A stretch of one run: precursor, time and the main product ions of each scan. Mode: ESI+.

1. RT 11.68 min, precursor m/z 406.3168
- 59.0842 [4]
- 83.8907 [4]
- 84.0815 [4]
- 93.8627 [5]
- 206.8849 [4]
- 281.8505 [5]
- 355.7759 [5]
- 378.3220 [100]
- 379.3272 [11]
- 396.3329 [68]
- 397.3376 [9]

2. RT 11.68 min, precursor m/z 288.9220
- 68.9606 [4]
- 73.0065 [4]
- 77.9759 [4]
- 90.9775 [100]
- 166.0326 [4]

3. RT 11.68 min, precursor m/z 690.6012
- 68.8996 [20]
- 80.0067 [22]
- 87.0452 [22]
- 90.9773 [37]
- 141.8498 [21]
- 220.9362 [40]
- 230.8855 [24]
- 288.9232 [26]
- 297.1340 [27]
- 309.8268 [20]
- 350.8946 [50]
- 357.1508 [100]
- 360.3255 [23]
- 366.9009 [22]
- 390.4512 [22]
- 404.7237 [23]
- 477.7031 [24]
- 537.2196 [24]
- 621.3381 [22]

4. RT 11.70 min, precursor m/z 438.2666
- 55.0783 [11]
- 65.0919 [12]
- 90.9773 [17]
- 186.0219 [29]
- 378.3219 [100]
- 382.1831 [11]
- 388.2327 [17]
- 396.3095 [14]
- 396.3327 [85]
- 406.3206 [49]
- 408.2603 [52]
- 410.2715 [86]

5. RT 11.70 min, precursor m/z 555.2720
- 90.9769 [20]
- 91.0757 [3]
- 220.9362 [15]
- 237.1457 [3]
- 282.9070 [6]
- 288.9229 [4]
- 350.8947 [6]
- 357.1479 [29]
- 421.1998 [28]
- 493.1765 [3]
- 555.2716 [100]

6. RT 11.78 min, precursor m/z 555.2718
- 90.9772 [25]
- 106.9815 [8]
- 118.0024 [8]
- 220.9357 [22]
- 282.9085 [8]
- 350.8942 [9]
- 357.1477 [86]
- 358.1536 [9]
- 421.1998 [17]
- 555.2726 [100]

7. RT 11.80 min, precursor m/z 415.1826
- 295.1946 [30]
- 313.2053 [100]
- 314.2089 [6]
- 327.2213 [7]
- 331.2160 [16]
- 357.1476 [6]
- 387.1515 [9]
- 405.1622 [8]

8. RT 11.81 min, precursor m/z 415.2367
- 295.1947 [32]
- 313.2054 [100]
- 314.2087 [8]
- 327.2209 [8]
- 331.2159 [17]
- 387.1517 [5]
- 405.1625 [4]

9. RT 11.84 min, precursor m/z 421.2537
- 90.9769 [100]
- 151.0017 [4]
- 182.9507 [17]
- 301.2135 [5]
- 318.2032 [5]
- 353.2690 [14]
- 394.3013 [4]

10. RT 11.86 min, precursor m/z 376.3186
- 51.0057 [10]
- 55.9880 [9]
- 173.8731 [10]
- 215.7597 [9]
- 268.3174 [9]
- 284.1247 [13]
- 302.0624 [11]
- 376.3187 [100]

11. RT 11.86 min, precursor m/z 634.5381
- 304.2613 [33]
- 353.2664 [100]
- 354.2726 [7]

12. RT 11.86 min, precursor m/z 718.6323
- 51.9845 [9]
- 52.0095 [10]
- 53.0354 [10]
- 61.0105 [11]
- 82.0272 [9]
- 186.0252 [11]
- 313.1697 [13]
- 353.2670 [100]
- 388.3589 [42]
- 516.0319 [11]

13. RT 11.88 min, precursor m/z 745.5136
- 295.1947 [31]
- 313.2054 [100]
- 314.2087 [5]
- 327.2209 [7]
- 331.2159 [17]
- 357.1473 [5]
- 369.2317 [12]
- 387.2422 [6]
- 415.2371 [6]

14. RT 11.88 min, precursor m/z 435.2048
- 57.9594 [7]
- 90.0505 [7]
- 95.0861 [12]
- 132.9967 [8]
- 136.1034 [7]
- 150.9913 [39]
- 152.9867 [100]
- 160.9916 [8]
- 166.9855 [23]
- 168.9806 [67]
- 170.9968 [10]
- 175.0073 [13]
- 176.9865 [12]
- 183.0484 [12]
- 189.0228 [11]
- 191.0023 [14]
- 193.0181 [10]
- 194.9812 [13]
- 196.9754 [50]
- 205.0176 [7]
- 211.0804 [12]
- 313.2758 [30]
- 314.2789 [9]
- 389.9638 [8]
- 391.8006 [7]

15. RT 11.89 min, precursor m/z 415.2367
- 295.1949 [34]
- 313.2055 [100]
- 314.2088 [7]
- 327.2211 [7]
- 331.2160 [14]

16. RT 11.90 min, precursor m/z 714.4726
- 95.0859 [10]
- 159.9820 [14]
- 170.0026 [10]
- 173.9978 [14]
- 184.0183 [19]
- 188.0132 [22]
- 198.0337 [22]
- 202.0288 [12]
- 212.0496 [32]
- 226.0653 [28]
- 240.0810 [28]
- 254.0968 [23]
- 266.1699 [5]
- 268.1122 [16]
- 308.1438 [17]
- 309.1533 [6]
- 310.1591 [65]
- 311.1668 [39]
- 313.2740 [68]
- 314.2797 [6]
- 329.1776 [100]
- 343.1959 [8]
- 347.1884 [16]
- 385.2066 [7]
- 403.2136 [14]

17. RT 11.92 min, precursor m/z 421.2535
- 90.9775 [100]
- 182.9507 [13]
- 318.2047 [8]
- 353.2664 [15]

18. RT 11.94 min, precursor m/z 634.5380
- 304.2613 [31]
- 353.2664 [100]
- 354.2704 [7]

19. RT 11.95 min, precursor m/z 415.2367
- 295.1949 [35]
- 313.2055 [100]
- 314.2088 [7]
- 327.2211 [8]
- 331.2160 [15]

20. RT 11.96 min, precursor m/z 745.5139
- 295.1948 [31]
- 313.2055 [100]
- 314.2088 [6]
- 327.2210 [7]
- 331.2159 [17]
- 369.2316 [13]
- 387.2423 [6]
- 415.2372 [7]

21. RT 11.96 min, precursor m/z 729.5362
- 161.0297 [100]
- 313.2737 [6]
- 315.2385 [15]
- 333.2491 [23]
- 371.2646 [79]
- 372.2675 [9]
- 381.2490 [4]
- 399.2596 [30]
- 609.4941 [8]

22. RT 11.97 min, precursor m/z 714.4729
- 95.0859 [7]
- 109.1022 [5]
- 155.9880 [5]
- 159.9819 [17]
- 170.0027 [12]
- 173.9977 [18]
- 184.0184 [24]
- 188.0133 [29]
- 198.0340 [28]
- 202.0291 [17]
- 212.0496 [30]
- 226.0653 [36]
- 239.2388 [4]
- 240.0810 [37]
- 254.0965 [29]
- 257.2500 [5]
- 266.1720 [4]
- 268.1122 [16]
- 308.1437 [22]
- 309.1512 [8]
- 310.1591 [74]
- 311.1671 [38]
- 312.1770 [5]
- 313.2740 [70]
- 314.2799 [5]
- 329.1776 [100]
- 330.1841 [5]
- 337.1855 [5]
- 343.1936 [8]
- 347.1879 [17]
- 358.2198 [5]
- 385.2035 [8]
- 403.2141 [12]

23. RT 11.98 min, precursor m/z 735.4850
- 295.1945 [32]
- 313.2053 [100]
- 314.2110 [5]
- 327.2213 [8]
- 331.2158 [15]
- 369.2316 [12]
- 387.2423 [13]

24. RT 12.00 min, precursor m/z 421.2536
- 90.9775 [100]
- 151.0018 [5]
- 182.9509 [18]
- 301.2145 [8]
- 318.2041 [11]
- 353.2690 [11]

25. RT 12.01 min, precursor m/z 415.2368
- 295.1949 [34]
- 313.2055 [100]
- 314.2088 [7]
- 327.2210 [7]
- 331.2160 [14]

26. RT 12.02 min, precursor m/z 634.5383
- 304.2617 [35]
- 353.2442 [7]
- 353.2666 [100]
- 354.2735 [11]

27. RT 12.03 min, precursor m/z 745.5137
- 295.1947 [30]
- 313.2055 [100]
- 314.2089 [6]
- 327.2210 [7]
- 331.2159 [15]
- 357.1473 [6]
- 369.2316 [12]
- 387.2425 [6]
- 415.2372 [6]

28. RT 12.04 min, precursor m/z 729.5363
- 143.0192 [6]
- 161.0297 [100]
- 313.2737 [10]
- 315.2379 [18]
- 333.2487 [26]
- 371.2648 [92]
- 372.2668 [9]
- 399.2597 [32]
- 609.4944 [7]

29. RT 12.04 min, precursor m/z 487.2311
- 150.8045 [5]
- 156.9543 [100]
- 238.2778 [7]
- 378.7699 [6]
- 409.3212 [6]

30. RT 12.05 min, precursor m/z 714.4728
- 95.0863 [9]
- 109.1022 [7]
- 155.9883 [6]
- 159.9821 [19]
- 170.0026 [12]
- 173.9976 [18]
- 184.0182 [26]
- 188.0132 [27]
- 198.0340 [28]
- 202.0305 [10]
- 212.0497 [33]
- 226.0651 [35]
- 240.0809 [35]
- 254.0965 [29]
- 257.2494 [6]
- 266.1711 [6]
- 268.1125 [18]
- 308.1430 [19]
- 309.1526 [6]
- 310.1593 [72]
- 311.1666 [39]
- 313.2740 [77]
- 329.1775 [100]
- 337.1849 [5]
- 343.1957 [9]
- 347.1889 [19]
- 358.2172 [4]
- 403.2139 [10]

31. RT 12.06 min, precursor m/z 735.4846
- 295.1946 [32]
- 313.2052 [100]
- 314.2112 [6]
- 327.2238 [8]
- 331.2157 [16]
- 369.2319 [11]
- 387.2411 [10]

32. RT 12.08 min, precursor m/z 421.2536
- 90.9769 [100]
- 151.0015 [10]
- 164.9856 [5]
- 182.9509 [41]
- 301.2131 [7]
- 318.2038 [5]
- 353.2694 [16]

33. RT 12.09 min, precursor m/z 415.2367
- 295.1947 [30]
- 313.2054 [100]
- 314.2088 [7]
- 327.2211 [7]
- 331.2159 [15]

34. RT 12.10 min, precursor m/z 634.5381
- 57.9448 [4]
- 91.9990 [5]
- 250.8140 [5]
- 304.2637 [28]
- 308.3300 [4]
- 308.8419 [4]
- 353.2665 [100]
- 383.8637 [5]
- 400.1530 [5]
- 602.3250 [5]
- 630.3802 [4]

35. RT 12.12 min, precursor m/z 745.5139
- 295.1949 [27]
- 313.2054 [100]
- 314.2088 [5]
- 327.2209 [6]
- 331.2160 [17]
- 357.1478 [9]
- 369.2317 [13]
- 387.2427 [6]
- 415.2377 [8]

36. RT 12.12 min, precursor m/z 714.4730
- 95.0861 [4]
- 109.1019 [6]
- 159.9829 [15]
- 170.0037 [16]
- 173.9984 [13]
- 184.0196 [21]
- 188.0132 [29]
- 198.0339 [34]
- 202.0296 [8]
- 212.0495 [35]
- 226.0652 [28]
- 240.0806 [37]
- 254.0966 [33]
- 257.2489 [6]
- 268.1143 [19]
- 308.1465 [21]
- 309.1534 [6]
- 310.1588 [77]
- 311.1664 [39]
- 313.2739 [67]
- 314.2785 [4]
- 329.1776 [100]
- 347.1909 [16]
- 385.2071 [8]
- 403.2178 [8]
- 508.5798 [4]

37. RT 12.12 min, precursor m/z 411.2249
- 80.9486 [100]

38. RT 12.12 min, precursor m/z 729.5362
- 66.0608 [4]
- 103.1208 [4]
- 143.0200 [6]
- 161.0298 [100]
- 162.0323 [5]
- 179.1571 [5]
- 313.2770 [6]
- 315.2406 [7]
- 333.2514 [17]
- 371.2646 [78]
- 372.2707 [6]
- 399.2632 [25]
- 401.2287 [5]

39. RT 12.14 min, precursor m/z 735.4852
- 92.9340 [5]
- 101.0711 [6]
- 157.1898 [5]
- 204.0222 [5]
- 248.7561 [5]
- 293.1451 [5]
- 295.1970 [29]
- 313.2053 [100]
- 331.2179 [10]
- 359.9033 [6]
- 369.2332 [10]
- 417.3885 [6]
- 565.7117 [5]
- 629.9337 [7]
- 643.4907 [7]
- 666.2620 [6]

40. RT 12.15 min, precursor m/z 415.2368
- 295.1946 [31]
- 313.2053 [100]
- 314.2086 [7]
- 327.2209 [6]
- 331.2159 [16]

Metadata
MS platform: Thermo Fusion
Run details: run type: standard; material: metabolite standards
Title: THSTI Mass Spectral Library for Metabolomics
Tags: metabolomics, standards
Repository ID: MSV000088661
